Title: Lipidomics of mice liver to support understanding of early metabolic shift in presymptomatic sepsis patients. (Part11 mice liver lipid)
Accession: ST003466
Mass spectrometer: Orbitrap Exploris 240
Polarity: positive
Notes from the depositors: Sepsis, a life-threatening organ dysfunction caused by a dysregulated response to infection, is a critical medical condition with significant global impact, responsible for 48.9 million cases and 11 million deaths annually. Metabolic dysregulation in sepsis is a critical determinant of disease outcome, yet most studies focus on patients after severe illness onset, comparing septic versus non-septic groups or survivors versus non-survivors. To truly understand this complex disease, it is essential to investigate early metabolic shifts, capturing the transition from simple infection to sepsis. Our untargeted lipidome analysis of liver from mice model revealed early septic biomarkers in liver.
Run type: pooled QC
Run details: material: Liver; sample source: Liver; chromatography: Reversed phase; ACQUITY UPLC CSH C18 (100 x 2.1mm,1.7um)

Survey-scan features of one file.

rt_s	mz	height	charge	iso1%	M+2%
271	751.618	1.2e6	1	60	-
272	376.313	1.4e6	2	68	-
272	1000.194	7.8e5	1	73	67
272	301.059	6.1e5	-	-	-
273	297.082	2.6e6	1	27	15
273	355.070	2.5e6	1	29	16
273	836.200	1.4e6	1	78	60
273	203.086	1.1e6	-	-	-
273	281.052	6.9e5	-	-	-
273	638.179	6.7e5	-	-	-
273	202.078	4.7e6	1	10	-
273	299.062	3.4e6	-	-	-
273	613.098	2.1e6	1	61	-
273	654.210	1.8e6	1	56	43
273	613.111	1.8e6	-	-	-
273	633.092	1.0e6	1	55	40
273	300.061	7.9e5	-	-	-
273	639.179	6.3e5	-	-	-
273	373.081	6.1e5	-	-	-
273	225.043	4.2e5	-	-	-
273	282.905	3.6e5	-	-	-
274	350.892	4.4e5	-	-	-
275	626.180	7.1e5	1	54	-
275	778.540	4.7e5	-	-	-
275	779.540	4.1e5	-	-	-
275	554.442	2.1e6	1	35	12
275	778.210	9.5e5	1	72	63
276	834.273	5.7e5	1	80	77
277	806.243	1.7e6	1	73	57
277	490.233	1.0e6	1	41	23
277	799.140	6.3e5	1	66	57
277	743.174	1.9e6	1	64	51
277	783.166	1.1e6	1	67	57
278	653.124	9.0e5	1	64	46
278	820.259	5.3e5	1	79	76
279	809.242	5.0e5	1	42	-
281	927.249	6.0e5	-	-	-
281	760.202	3.7e5	-	-	-
281	580.228	3.6e6	-	-	-
281	928.248	6.6e5	-	-	-
282	535.170	2.0e6	-	-	-
283	790.248	4.0e6	-	-	-
283	792.246	3.6e6	-	-	-
284	791.248	3.6e6	-	-	-
284	504.108	2.5e6	-	-	-
284	281.051	3.6e6	-	-	-
284	227.452	3.0e6	-	-	-
284	308.026	2.6e6	-	-	-
285	225.043	5.5e6	-	-	-
285	297.082	5.5e6	-	-	-
285	761.210	3.0e6	-	-	-
285	505.106	2.9e6	-	-	-
285	227.022	2.5e6	-	-	-
285	266.999	2.1e6	-	-	-
285	315.093	1.9e6	-	-	-
286	285.010	5.3e6	-	-	-
286	827.243	2.9e6	-	-	-
286	248.059	2.5e6	-	-	-
286	802.247	2.3e6	-	-	-
286	519.139	5.0e6	1	54	-
286	822.277	3.8e6	-	-	-
286	357.067	2.7e6	-	-	-
288	670.468	5.3e6	1	41	-
288	613.164	1.9e6	-	-	-
289	778.537	9.0e5	-	-	-
290	704.212	3.2e6	-	-	-
290	376.313	7.1e5	-	-	-
290	912.197	1.7e6	1	76	65
290	838.560	1.4e6	1	57	-
290	374.099	4.1e5	-	-	-
291	573.126	2.1e6	1	46	43
291	557.152	1.3e6	1	49	-
291	580.228	1.2e6	-	-	-
291	751.619	9.3e5	1	52	-
291	448.119	6.2e5	-	-	-
292	829.557	5.9e5	-	-	-
293	768.134	4.3e5	-	-	-
294	927.250	4.5e5	-	-	-
294	760.274	3.7e5	-	-	-
295	783.109	4.9e6	1	61	62
295	703.214	3.6e6	-	-	-
295	788.196	2.0e6	1	79	-
295	628.195	1.3e6	-	-	-
295	764.270	7.2e5	-	-	-
295	764.106	6.8e5	-	-	-
295	758.276	3.7e5	-	-	-
295	804.226	2.7e6	1	74	46
295	818.238	2.4e6	1	80	-
295	705.212	1.3e6	1	53	16
295	767.135	4.6e5	-	-	-
295	288.922	4.6e5	-	-	-
295	669.176	4.6e5	-	-	-
295	822.240	4.0e5	-	-	-
295	707.169	3.8e5	1	47	-
296	730.245	1.3e6	1	54	45
296	752.545	4.6e5	-	-	-
296	727.143	4.6e5	-	-	-
296	769.134	3.9e5	-	-	-
296	724.143	3.7e5	-	-	-
297	802.162	9.5e5	-	-	-
297	803.162	8.8e5	1	36	24
298	388.394	1.0e6	-	-	-
299	645.476	6.3e5	2	83	-
299	754.538	2.8e6	1	46	11
299	624.255	1.8e6	1	62	42
299	686.182	1.1e6	1	65	45
299	776.158	5.1e5	-	-	-
300	503.108	3.2e6	1	46	30
300	579.196	4.8e5	1	52	38
300	638.271	4.0e5	1	55	-
301	568.457	4.2e6	1	36	10
301	878.569	1.4e6	1	58	21
301	864.231	1.4e6	-	-	-
301	866.231	9.9e5	-	-	-
302	896.166	4.9e5	-	-	-
303	818.243	1.5e6	-	-	-
303	820.239	1.0e6	-	-	-
303	596.223	7.7e5	1	57	-
303	786.507	7.5e5	1	54	-
303	897.167	4.5e5	-	-	-
303	898.165	4.2e5	-	-	-
303	940.227	3.8e5	1	88	66
305	912.197	7.7e5	1	82	71
305	852.230	4.8e5	1	80	65
305	850.176	4.8e5	1	69	60
305	857.129	4.2e5	-	-	-
305	858.129	3.8e5	-	-	-
305	859.128	3.6e5	1	49	39
305	566.213	2.0e6	1	53	40
305	865.232	1.1e6	-	-	-
305	1000.195	5.2e5	1	81	80
305	469.365	4.0e5	-	-	-
306	972.164	2.1e6	1	87	84
306	822.146	1.3e6	1	77	66
306	429.373	7.5e5	-	-	-
306	1029.227	5.9e5	1	77	60
306	1028.227	5.4e5	-	-	-
306	430.377	3.6e5	-	-	-
307	772.549	6.1e5	1	51	21
307	590.481	4.0e5	1	38	-
308	595.136	3.5e5	-	-	-
309	577.217	5.2e5	1	57	39
309	535.170	3.9e6	1	50	33
309	552.197	2.1e6	1	55	28
309	517.160	6.6e5	1	44	29
310	778.538	3.6e6	1	51	-
310	900.560	5.6e5	1	61	16
311	926.249	2.8e6	1	93	81
311	788.544	8.2e5	1	49	15
314	714.214	1.9e6	1	72	41
314	728.229	6.0e5	-	-	-
314	707.112	1.1e6	1	64	51
314	729.230	4.7e5	-	-	-
315	738.304	2.0e6	1	68	55
316	802.536	7.9e5	1	69	-
316	728.144	3.8e5	-	-	-
316	746.154	1.9e6	-	-	-
316	668.176	4.5e5	-	-	-
317	788.196	2.7e6	1	61	-
317	747.153	1.5e6	1	57	28
317	667.176	4.9e5	-	-	-
317	764.252	3.6e5	-	-	-
318	745.154	2.1e6	-	-	-
318	829.107	4.2e5	1	72	70
318	673.168	1.3e6	1	61	28
319	612.200	3.8e6	1	54	46
319	701.559	5.3e5	1	42	-
320	462.147	1.3e6	1	32	21
320	790.558	6.3e5	1	53	-
320	826.535	7.2e5	-	-	-
320	830.494	3.8e5	-	-	-
321	808.512	3.6e6	1	52	17
322	730.246	9.3e5	1	68	52
323	926.250	1.6e6	1	80	72
323	918.151	7.5e5	1	86	-
323	957.244	7.0e5	-	-	-
323	285.010	6.8e5	-	-	-
323	429.089	4.3e5	-	-	-
324	712.291	3.5e6	1	62	49
324	954.241	1.5e6	1	74	-
324	203.086	1.5e6	-	-	-
324	577.126	1.4e6	-	-	-
324	299.062	1.4e6	-	-	-
324	684.256	8.4e5	1	57	39
324	762.508	8.0e5	1	50	-
324	706.210	7.1e5	-	-	-
324	917.151	6.3e5	-	-	-
324	711.268	5.8e5	-	-	-
324	519.138	4.7e5	-	-	-
324	308.026	3.6e5	-	-	-
324	913.139	3.6e5	-	-	-
325	355.070	4.3e6	1	32	23
325	940.229	3.8e6	1	88	80
325	968.260	2.8e6	1	81	80
325	371.101	2.4e6	1	38	29
325	726.305	2.3e6	1	74	49
325	445.120	2.3e6	1	35	24
325	671.183	2.1e6	-	-	-
325	672.179	1.6e6	1	43	-
325	697.254	1.3e6	-	-	-
